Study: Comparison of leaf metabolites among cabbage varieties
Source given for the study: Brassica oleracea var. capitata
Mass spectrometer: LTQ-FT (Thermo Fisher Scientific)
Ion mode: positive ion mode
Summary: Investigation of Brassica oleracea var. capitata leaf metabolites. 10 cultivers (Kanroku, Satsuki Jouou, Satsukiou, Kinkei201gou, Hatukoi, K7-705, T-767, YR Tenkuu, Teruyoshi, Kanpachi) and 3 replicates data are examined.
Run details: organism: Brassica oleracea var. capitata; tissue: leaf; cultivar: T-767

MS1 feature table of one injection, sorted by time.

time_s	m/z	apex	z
1731	224.185	1.5e4	-
1731	657.264	7.0e3	-
1733	493.117	1.4e4	-
1733	376.021	8.6e3	-
1737	195.087	1.0e4	-
1742	812.419	1.7e4	-
1742	199.029	1.2e4	-
1744	143.118	1.3e4	-
1746	541.281	2.6e4	-
1746	818.913	2.3e4	-
1746	223.616	1.1e4	-
1746	142.097	1.1e4	-
1750	382.029	2.3e4	-
1750	223.618	1.1e4	-
1750	540.604	9.4e3	-
1750	811.439	9.2e3	-
1750	391.284	8.3e3	-
1750	378.017	7.1e3	-
1752	249.206	2.2e4	-
1754	198.185	1.3e4	-
1754	611.263	7.5e3	-
1754	315.093	7.0e3	-
1754	726.389	5.2e3	-
1756	811.401	3.4e4	-
1756	224.185	1.9e4	-
1756	236.185	1.2e4	-
1758	380.036	1.3e4	-
1758	834.908	7.5e3	-
1758	657.264	5.4e3	-
1764	641.270	1.7e4	-
1767	810.451	1.1e4	-
1767	1147.755	1.0e4	-
1769	381.035	2.9e4	-
1769	540.928	1.1e4	-
1769	579.269	7.2e3	-
1771	551.852	1.7e4	-
1771	199.029	1.2e4	-
1771	1102.623	1.1e4	-
1773	224.011	1.1e4	-
1773	381.027	6.8e3	-
1775	235.173	8.8e3	-
1775	1123.535	6.4e3	-
1777	198.185	1.0e4	-
1779	249.206	2.0e4	-
1779	195.088	9.9e3	-
1782	382.029	1.9e4	-
1782	224.011	9.4e3	-
1784	540.604	1.1e4	-
1784	1123.717	9.6e3	-
1784	1119.766	6.3e3	-
1786	541.280	1.8e4	-
1786	142.097	9.0e3	-
1786	376.017	6.6e3	-
1786	379.045	6.0e3	-
1789	309.997	1.4e4	-
1791	380.037	1.7e4	-
1791	376.021	7.2e3	-
1793	1102.622	1.2e4	-
1793	378.017	8.5e3	-
1796	811.876	1.2e4	-
1798	308.000	1.6e4	-
1798	143.118	1.0e4	-
1800	627.244	1.3e4	-
1800	612.288	1.1e4	-
1800	609.235	1.1e4	-
1800	143.118	1.0e4	-
1802	382.029	2.2e4	-
1802	1495.729	1.5e4	-
1802	223.619	1.1e4	-
1802	1101.732	1.1e4	-
1804	381.035	3.6e4	-
1804	470.356	2.7e4	-
1806	198.185	1.4e4	-
1808	241.074	1.6e4	-
1808	223.620	1.1e4	-
1808	726.345	8.5e3	-
1811	810.954	8.1e3	-
1815	1118.762	1.1e4	-
1815	843.453	9.6e3	-
1817	241.074	1.5e4	-
1817	239.211	8.2e3	-
1819	434.201	1.4e4	-
1821	199.029	1.5e4	-
1821	540.938	1.1e4	-
1821	1147.754	1.1e4	-
1821	811.439	7.7e3	-
1823	1119.766	7.2e3	-
1825	382.029	2.1e4	-
1825	223.622	1.1e4	-
1825	1124.600	8.6e3	-
1827	249.206	1.9e4	-
1829	610.260	2.9e4	-
1829	1104.702	1.1e4	-
1829	324.207	9.2e3	-
1831	641.270	1.9e4	-
1831	241.074	1.5e4	-
1831	267.236	1.1e4	-
1831	378.017	5.8e3	-
1833	727.330	6.3e3	-
1838	382.029	2.5e4	-
1838	380.036	1.7e4	-
1840	249.206	1.9e4	-
1840	493.116	1.7e4	-
1840	377.045	1.3e4	-
1840	223.625	1.0e4	-
1840	540.928	7.9e3	-
1846	834.907	9.4e3	-
1846	811.877	7.0e3	-
1848	198.185	1.4e4	-
1848	143.118	1.3e4	-
1848	1124.602	1.0e4	-
1848	223.622	1.0e4	-
1848	611.264	9.2e3	-
1852	309.997	1.5e4	-
1852	726.344	1.2e4	-
1855	224.185	1.9e4	-
1855	727.329	6.0e3	-
1857	1495.717	1.8e4	-
1859	381.035	3.2e4	-
1859	540.604	1.1e4	-
1863	142.097	9.3e3	-
1870	249.206	2.6e4	-
1874	241.074	1.6e4	-
1874	195.087	1.1e4	-
1876	381.035	3.4e4	-
1876	223.621	1.2e4	-
1876	315.093	1.1e4	-
1876	239.212	7.8e3	-
1882	551.351	2.8e4	-
1882	376.020	6.7e3	-
1884	224.185	1.8e4	-
1884	1101.734	9.9e3	-
1886	609.235	7.7e3	-
1886	810.347	5.4e3	-
1888	143.118	1.4e4	-
1888	540.593	1.2e4	-
1889	249.206	2.0e4	-
1889	378.018	8.1e3	-
1891	315.093	1.2e4	-
1893	309.997	1.3e4	-
1895	143.118	8.3e3	-
1895	1123.746	5.9e3	-
1901	495.113	1.7e4	-
1901	391.283	1.2e4	-
1903	224.185	1.7e4	-
1903	1118.764	9.0e3	-
1903	235.174	8.5e3	-
1903	378.017	8.4e3	-
1905	380.038	1.4e4	-
1905	811.878	9.2e3	-
1909	470.356	3.2e4	-
1909	1101.734	1.2e4	-
1909	811.440	8.9e3	-
1911	382.029	2.2e4	-
1911	469.347	1.3e4	-
1911	726.344	7.3e3	-
1915	609.234	1.5e4	-
1915	812.418	1.4e4	-
1915	377.046	1.0e4	-
1916	308.000	1.6e4	-
1916	223.625	1.1e4	-
1918	223.616	9.3e3	-
1920	224.185	1.5e4	-
1920	1133.741	1.3e4	-
1922	470.356	2.5e4	-
1924	1120.645	9.3e3	-
1924	1147.756	8.9e3	-
1926	249.206	1.9e4	-
1926	198.185	1.1e4	-
1926	1126.686	8.9e3	-
1930	541.281	2.8e4	-
1930	1495.714	1.4e4	-
1930	315.093	1.3e4	-
1930	612.289	1.1e4	-
1930	1120.660	9.8e3	-
1932	381.035	2.8e4	-
1934	810.954	9.9e3	-
1934	199.029	9.2e3	-
1936	308.000	1.7e4	-
1936	1104.703	1.1e4	-
1938	223.628	1.3e4	-
1938	469.348	1.1e4	-
1938	469.339	1.0e4	-
1940	381.035	2.4e4	-
1945	235.173	8.0e3	-
1945	811.438	6.7e3	-
1947	641.269	1.4e4	-
1949	540.604	2.0e4	-
1949	1123.717	1.0e4	1
1951	378.018	6.4e3	-
1953	236.177	5.4e3	-
1955	470.356	3.1e4	-
1955	381.035	3.0e4	-
1955	377.032	1.8e4	-
1955	810.452	1.0e4	-
1959	812.416	1.4e4	-
1959	1126.686	1.1e4	-
1959	540.927	7.3e3	-
1961	541.280	3.8e4	-
1961	309.997	1.9e4	-
